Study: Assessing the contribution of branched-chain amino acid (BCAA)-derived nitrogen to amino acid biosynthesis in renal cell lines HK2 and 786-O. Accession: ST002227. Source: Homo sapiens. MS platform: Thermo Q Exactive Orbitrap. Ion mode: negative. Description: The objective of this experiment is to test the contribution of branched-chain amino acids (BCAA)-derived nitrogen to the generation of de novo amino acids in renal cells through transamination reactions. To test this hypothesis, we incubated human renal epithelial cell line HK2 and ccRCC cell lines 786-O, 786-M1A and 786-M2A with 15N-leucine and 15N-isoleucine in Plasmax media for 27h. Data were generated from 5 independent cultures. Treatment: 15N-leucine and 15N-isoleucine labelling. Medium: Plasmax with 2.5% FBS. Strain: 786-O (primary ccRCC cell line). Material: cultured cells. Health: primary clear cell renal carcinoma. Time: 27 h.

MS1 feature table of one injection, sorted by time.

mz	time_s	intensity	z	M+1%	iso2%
332.859	822	1.1e5	-	-	-
191.032	822	8.8e4	-	-	-
161.045	822	6.1e4	-	-	-
252.883	823	2.4e5	-	-	-
117.928	823	1.7e5	-	-	-
300.884	823	9.8e4	-	-	-
305.075	823	8.7e4	-	-	-
219.164	823	8.7e4	-	-	-
166.022	823	5.9e4	-	-	-
254.881	824	2.5e5	-	-	-
96.977	824	2.1e5	-	-	-
192.919	824	1.5e5	-	-	-
304.078	824	1.4e5	-	-	-
75.009	824	7.2e4	-	-	-
80.965	826	1.7e5	-	-	-
131.035	826	6.9e4	-	-	-
396.815	826	6.2e4	-	-	-
316.849	826	5.8e4	-	-	-
374.833	826	5.2e4	-	-	-
173.008	827	4.9e5	-	-	-
219.186	827	8.3e4	-	-	-
154.998	827	7.1e4	-	-	-
281.248	827	5.0e4	-	-	-
153.066	828	6.4e5	-	-	-
314.848	828	5.4e4	-	-	-
204.033	829	1.5e5	-	-	-
188.092	829	6.6e4	-	-	-
133.014	831	6.5e5	-	-	-
125.900	831	1.6e5	-	-	-
274.880	831	1.6e5	-	-	-
196.866	831	1.3e5	-	-	-
260.892	831	1.3e5	-	-	-
442.016	831	9.1e4	-	-	-
96.966	831	5.0e4	-	-	-
78.959	832	7.0e5	-	-	-
103.999	833	4.8e5	-	-	-
248.023	833	3.2e5	1	11	-
95.980	833	3.0e5	-	-	-
422.087	833	9.2e4	-	-	-
159.066	833	7.0e4	-	-	-
